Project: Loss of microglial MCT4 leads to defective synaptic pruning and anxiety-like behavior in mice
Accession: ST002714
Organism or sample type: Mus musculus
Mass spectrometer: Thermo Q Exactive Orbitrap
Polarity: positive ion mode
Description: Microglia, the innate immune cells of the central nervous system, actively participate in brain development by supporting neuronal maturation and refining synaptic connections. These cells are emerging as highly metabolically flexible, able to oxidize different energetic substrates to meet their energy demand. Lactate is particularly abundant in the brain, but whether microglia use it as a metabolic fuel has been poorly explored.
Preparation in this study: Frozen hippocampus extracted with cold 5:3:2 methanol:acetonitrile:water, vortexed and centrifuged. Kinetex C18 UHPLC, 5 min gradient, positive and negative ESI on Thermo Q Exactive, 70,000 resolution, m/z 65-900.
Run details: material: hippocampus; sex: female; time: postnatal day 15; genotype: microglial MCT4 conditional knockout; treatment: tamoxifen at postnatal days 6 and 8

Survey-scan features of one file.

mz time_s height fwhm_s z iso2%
130.978 56 4.3e4 3 - -
141.953 56 4.2e4 7 - -
156.995 56 3.6e4 2 - -
224.128 56 2.3e5 19 - -
359.018 56 1.3e5 5 - -
400.044 56 1.0e5 5 - -
111.023 56 6.5e4 5 - -
287.087 56 5.7e4 6 - -
264.990 56 4.8e4 5 - -
172.026 56 4.5e4 5 - -
158.973 56 4.4e4 3 - -
172.019 56 3.5e4 4 - -
211.132 56 3.5e4 2 - -
115.964 56 2.6e5 5 - -
108.959 56 1.5e5 13 - -
154.984 56 1.5e5 6 - -
198.008 56 1.3e5 6 - -
131.969 56 4.2e4 7 - -
131.529 56 3.9e4 4 - -
200.526 57 5.1e5 7 - -
192.540 57 5.0e5 5 2 -
110.017 57 1.6e5 5 - -
343.045 57 3.9e4 2 - -
68.993 57 3.2e5 20 - -
181.032 57 1.2e5 5 - -
189.018 57 7.8e4 7 - -
180.012 57 6.7e4 5 - -
82.019 57 5.2e4 4 - -
115.980 57 5.1e4 7 - -
245.161 57 4.3e4 3 - -
284.099 57 7.9e4 3 - -
221.015 57 6.4e4 5 - -
269.088 58 7.2e5 5 1 -
174.535 58 5.0e4 3 - -
218.959 58 9.6e4 6 - -
113.968 58 7.6e4 14 - -
101.024 58 6.3e4 5 - -
252.990 58 5.0e4 8 - -
172.153 58 4.2e4 13 - -
125.038 58 3.4e4 2 - -
322.077 59 4.2e5 6 1 -
241.155 59 2.2e5 12 - -
213.979 59 2.1e5 6 - -
255.006 59 1.9e5 6 - -
344.059 59 1.8e5 6 - -
201.029 59 1.4e5 7 - -
176.038 59 1.3e5 6 - -
197.985 59 1.2e5 8 - -
113.968 59 1.1e5 31 - -
209.015 59 9.2e4 8 - -
129.026 59 8.3e4 5 - -
239.011 59 7.2e4 7 - -
204.980 59 6.6e4 6 - -
149.019 59 5.1e4 3 - -
189.007 59 4.7e4 5 - -
104.532 59 4.5e4 2 - -
239.034 59 4.5e4 3 - -
305.899 59 4.1e4 13 - -
259.985 59 4.0e4 3 - -
253.009 59 3.6e4 1 - -
101.060 59 7.1e4 63 - -
230.034 59 5.6e4 4 - -
158.973 59 4.6e4 2 - -
154.984 59 1.7e5 8 - -
157.021 59 6.5e4 10 - -
241.027 59 3.9e4 2 - -
87.100 60 5.9e4 4 - -
144.957 60 5.8e4 17 - -
131.011 60 3.9e4 3 - -
133.975 60 1.1e5 16 - -
127.967 60 6.1e4 13 - -
125.060 60 4.8e4 12 - -
140.523 60 4.6e4 4 - -
123.117 60 3.9e4 3 - -
169.123 60 3.5e4 3 - -
110.016 61 2.1e5 8 - -
186.981 61 1.7e5 20 - -
111.023 61 1.2e5 5 - -
142.034 61 9.6e4 3 - -
182.977 61 9.1e4 8 - -
182.993 61 8.9e4 31 - -
208.191 61 8.2e4 23 - -
85.029 61 3.7e4 8 - -
190.979 61 3.6e4 2 - -
113.000 61 3.1e4 4 - -
116.002 61 6.7e5 55 - -
175.048 61 2.9e5 4 - -
168.017 61 1.9e5 8 - -
183.986 61 1.3e5 5 - -
112.520 61 8.2e4 5 - -
182.993 61 7.8e4 19 - -
185.042 61 7.2e4 4 - -
154.050 61 6.4e4 6 - -
113.031 61 6.1e4 2 - -
161.970 61 5.8e4 12 - -
254.949 61 3.8e4 2 - -
153.066 61 2.3e5 4 - -
162.059 61 4.5e4 5 - -
100.011 62 3.4e5 53 - -
106.029 62 5.6e4 6 - -
165.983 62 4.2e4 18 - -
277.965 62 4.1e4 2 - -
89.002 62 4.1e4 4 - -
195.121 62 4.0e4 3 - -
153.033 62 3.7e4 8 - -
253.008 62 3.5e4 4 - -
100.033 62 2.0e5 15 - -
117.960 62 1.6e5 54 - -
173.079 62 1.3e5 7 - -
229.155 62 8.4e4 6 - -
184.986 62 3.9e5 23 - -
153.998 62 2.2e5 29 - -
154.985 62 1.9e5 4 - -
154.984 62 1.8e5 10 - -
116.962 62 1.5e5 53 - -
119.037 62 9.2e4 4 - -
182.977 62 9.2e4 8 - -
260.011 62 8.8e4 3 - -
181.993 62 7.8e4 37 - -
101.984 62 7.2e4 24 - -
117.982 62 6.9e4 7 - -
323.888 62 6.7e4 21 - -
125.096 62 6.2e4 10 - -
162.968 62 6.0e4 12 - -
242.536 62 5.7e4 5 - -
151.938 62 4.6e4 8 - -
227.201 62 4.5e4 7 - -
97.065 62 4.5e4 8 - -
365.069 62 4.5e4 4 - -
150.128 62 4.4e4 4 - -
331.915 62 4.1e4 4 - -
98.961 62 4.0e4 6 - -
124.041 62 3.8e4 2 - -
110.029 62 3.6e4 3 - -
180.160 62 3.2e4 3 - -
218.139 63 2.4e5 5 - -
121.966 63 7.6e4 51 - -
181.015 63 5.6e4 20 - -
107.518 63 5.3e4 5 - -
220.891 63 5.1e4 13 - -
158.973 63 4.9e4 5 - -
77.043 63 4.7e4 7 - -
102.038 63 1.1e5 2 - -
108.518 63 6.2e4 12 - -
151.097 63 3.9e4 5 - -
100.510 63 3.0e5 54 - -
237.955 63 4.6e4 7 - -
262.165 64 9.4e4 5 - -
322.107 64 5.0e4 3 - -
118.032 64 4.0e4 6 - -
275.935 64 3.7e4 3 - -
106.992 64 3.5e4 4 - -
236.995 64 3.5e4 5 - -
112.520 64 6.9e4 3 - -
91.025 64 1.8e5 50 - -
91.524 64 1.2e5 24 - -
100.014 64 5.9e4 18 - -
111.537 64 4.9e4 4 - -
119.957 64 3.0e4 3 - -
164.930 65 9.1e4 23 - -
155.013 65 8.0e4 46 - -
288.922 65 7.2e4 14 - -
128.019 65 6.3e4 4 - -
245.945 65 4.9e4 8 - -
115.980 65 4.0e4 9 - -
131.969 65 3.8e4 4 - -
138.055 65 3.3e4 4 - -
154.996 65 2.1e5 8 - -
219.988 65 5.4e4 30 - -
155.001 65 5.1e4 13 - -
150.996 65 5.0e4 20 - -
173.001 65 4.8e4 15 - -
355.876 65 4.4e4 1 - -
170.961 65 4.3e4 19 - -
283.019 65 4.2e4 10 - -
238.952 65 3.7e4 11 - -
254.949 65 3.3e4 3 - -
167.107 65 5.3e4 11 - -
157.021 65 3.7e4 5 - -
132.066 66 3.6e4 8 - -
182.993 66 9.7e4 38 - -
130.492 66 5.3e4 18 - -
187.127 66 5.3e4 22 - -
140.992 66 4.3e4 4 - -
148.019 66 5.0e5 46 - -
82.537 66 4.1e5 54 - -
110.017 66 1.9e5 1 - -
112.520 66 6.2e4 4 - -
141.051 66 5.4e4 19 - -
608.089 66 5.1e4 11 - -
166.991 66 4.8e4 4 - -
177.980 66 4.6e4 4 - -
137.096 66 4.2e4 4 - -
159.962 66 3.8e4 4 - -
100.051 66 3.8e4 6 - -
199.015 66 3.7e4 2 - -
98.509 67 1.4e5 5 - -
77.043 67 4.0e4 5 - -
122.097 67 3.8e4 9 - -
197.993 67 3.3e4 3 - -
140.522 67 3.0e4 3 - -
100.033 67 2.0e5 16 - -
113.017 67 1.4e5 16 - -
98.016 67 1.0e5 25 - -
182.978 67 1.0e5 5 - -
159.006 67 7.0e4 39 - -
77.001 67 4.9e4 4 - -
331.915 67 4.0e4 13 - -
169.009 67 3.4e4 3 - -
100.039 67 3.3e4 4 - -
194.118 68 6.6e5 2 1 -
140.951 68 3.5e4 1 - -
90.507 68 1.9e5 15 - -
160.076 68 8.4e4 2 - -
339.861 68 5.2e4 5 - -
241.216 68 4.7e4 4 - -
94.521 68 4.1e4 3 - -
78.500 68 3.2e4 4 - -
269.284 68 3.8e4 2 - -
153.139 69 1.6e5 15 - -
125.038 69 5.4e4 18 - -
132.531 69 5.1e4 16 - -
110.009 69 3.9e4 8 - -
261.037 69 3.6e4 3 - -
68.993 69 3.9e5 7 - -
110.017 69 2.8e5 4 - -
149.060 69 3.2e4 2 - -
112.519 69 4.8e4 2 - -
417.847 69 4.0e4 8 - -
106.992 69 3.6e4 2 - -
110.016 70 2.7e5 7 - -
154.984 70 2.0e5 7 - -
220.935 70 1.6e5 13 - -
110.025 70 1.2e5 12 - -
182.977 70 9.2e4 3 - -
104.532 70 7.2e4 9 - -
180.472 70 6.9e4 21 - -
275.960 70 5.0e4 24 - -
210.933 70 4.7e4 18 - -
332.934 70 4.1e4 5 - -
182.996 70 3.8e4 4 - -
68.993 70 4.7e5 3 - -
131.534 70 1.6e5 9 - -
83.517 70 1.3e5 28 - -
91.006 70 9.1e4 16 - -
154.999 70 7.7e4 15 - -
106.029 70 7.2e4 10 - -
119.014 70 5.9e4 7 - -
179.991 70 5.6e4 16 - -
124.041 70 5.3e4 11 - -
209.974 70 4.1e4 5 - -
77.999 70 6.1e5 43 - -
90.009 70 3.7e5 23 - -
82.022 70 3.1e5 20 - -
164.136 70 3.5e4 1 - -
208.040 71 3.4e5 14 - -
111.541 71 2.6e5 11 - -
199.030 71 2.5e5 20 - -
103.032 71 2.1e5 14 - -
198.001 71 1.9e5 36 - -
130.534 71 1.6e5 12 - -
133.975 71 8.3e4 2 - -
226.951 71 7.9e4 5 - -
82.019 71 7.6e4 13 - -
94.547 71 7.5e4 21 - -
277.965 71 7.0e4 15 - -
73.532 71 6.9e4 6 - -
326.920 71 6.0e4 3 - -
150.128 71 5.9e4 5 - -
264.990 71 4.9e4 7 - -
168.010 71 4.5e4 4 - -
97.065 71 4.4e4 3 - -
195.123 71 4.2e4 3 - -
167.020 71 4.2e4 3 - -
140.992 71 4.0e4 3 - -
195.138 71 3.6e4 7 - -
140.951 71 3.6e4 2 - -
285.894 71 3.5e4 10 - -
138.496 71 4.6e5 15 - -
171.035 71 2.8e5 25 - -
367.150 71 2.8e5 5 1 -
145.036 71 7.4e4 18 - -
99.516 71 4.2e4 10 - -
123.049 71 2.8e5 14 - -
110.023 71 2.1e5 17 - -
183.986 71 1.2e5 2 - -
112.520 71 8.3e4 2 - -
217.105 71 6.4e4 4 - -
164.067 71 6.1e4 9 - -
200.985 71 5.8e4 6 - -
124.544 71 5.6e4 13 - -
177.980 71 3.3e4 2 - -
102.533 72 3.6e5 16 - -
109.524 72 1.9e5 16 - -
255.944 72 1.2e5 13 - -
188.458 72 1.1e5 5 - -
275.935 72 5.1e4 3 - -
194.022 72 3.8e4 7 - -
110.016 72 2.4e5 9 - -
207.985 72 2.0e5 41 - -
112.967 72 1.9e5 56 - -
95.044 72 1.3e5 19 - -
154.486 72 1.0e5 10 - -
261.917 72 9.3e4 16 - -
174.999 72 8.3e4 15 - -
339.904 72 6.7e4 10 - -
193.989 72 6.1e4 30 - -
143.981 72 5.7e4 21 - -
103.054 72 5.3e4 12 - -
119.026 72 4.4e4 7 - -
94.065 72 4.1e4 6 - -
236.995 72 3.9e4 5 - -
136.931 72 3.5e4 5 - -
560.079 72 3.3e4 3 - -
312.943 72 2.4e5 6 - -
185.024 72 1.4e5 21 - -
247.943 72 1.2e5 28 - -
180.045 72 1.2e5 14 - -
213.983 72 1.2e5 10 - -
227.983 72 1.1e5 6 - -
182.977 72 1.1e5 11 - -
162.998 72 1.0e5 18 - -
238.928 72 9.0e4 44 - -
152.947 72 8.7e4 19 - -
144.043 72 8.5e4 26 - -
133.975 72 7.0e4 2 - -
190.993 72 6.6e4 12 - -
245.945 72 6.2e4 9 - -
296.971 72 6.2e4 5 - -
127.050 72 6.0e4 6 - -
118.065 72 6.0e4 14 - -
280.962 72 5.4e4 2 - -
355.876 72 5.3e4 7 - -
366.865 72 5.2e4 32 - -
157.029 72 4.7e4 17 - -
189.477 72 4.6e4 15 - -
172.019 72 4.5e4 13 - -
98.961 72 4.2e4 6 - -
225.996 72 3.5e4 2 - -
173.985 72 3.0e4 4 - -
110.017 73 2.1e5 6 - -
154.985 73 1.7e5 2 - -
96.961 73 1.5e5 29 - -
193.974 73 1.3e5 5 - -
94.546 73 8.8e4 9 - -
112.520 73 6.1e4 7 - -
136.076 73 3.5e4 2 - -
156.984 73 3.0e4 2 - -
111.538 73 4.7e4 9 - -
142.978 75 5.5e4 16 - -
82.022 75 2.2e5 24 - -
163.491 75 1.1e5 2 - -
133.975 75 8.2e4 1 - -
156.966 75 8.0e4 36 - -
124.544 75 5.6e4 2 - -
128.046 75 3.9e4 3 - -
165.994 75 3.6e4 2 - -
183.138 75 3.5e4 3 - -
167.006 75 2.8e4 2 - -
123.964 75 2.7e4 2 - -
112.021 75 5.7e4 2 - -
131.978 75 5.4e4 3 - -
173.079 75 3.7e4 4 - -
247.965 75 3.6e4 10 - -
169.998 75 3.4e4 5 - -
118.032 75 3.4e4 6 - -
120.015 75 2.8e4 4 - -
222.012 75 2.7e4 2 - -
155.001 76 3.8e4 3 - -
97.065 76 3.7e4 8 - -
93.016 76 3.1e4 3 - -
82.519 76 3.1e4 3 - -
131.501 76 3.2e4 3 - -
133.927 76 3.6e4 13 - -
84.081 77 7.4e4 48 - -
168.964 77 4.3e4 1 - -
214.518 77 6.0e4 15 - -
131.979 77 3.9e4 3 - -
98.509 77 1.4e5 4 - -
164.136 77 3.2e4 5 - -
129.959 77 2.7e4 2 - -
111.081 78 3.4e4 3 - -
127.112 78 2.6e4 7 - -
87.004 78 4.2e5 51 - -
70.514 78 7.5e4 47 - -
99.055 78 7.2e4 57 - -
211.132 78 4.3e4 6 - -
169.123 78 3.7e4 14 - -
112.956 78 3.5e4 3 - -
148.532 78 3.4e4 6 - -
231.971 78 3.1e4 3 - -
428.028 78 3.1e4 4 - -
183.138 78 2.9e4 3 - -
78.500 79 3.9e4 8 - -
111.055 79 2.3e4 2 - -
98.509 79 1.5e5 13 - -
125.096 79 4.6e4 32 - -
92.024 79 3.2e4 3 - -
100.112 79 3.0e4 1 - -
284.993 79 2.8e4 3 - -
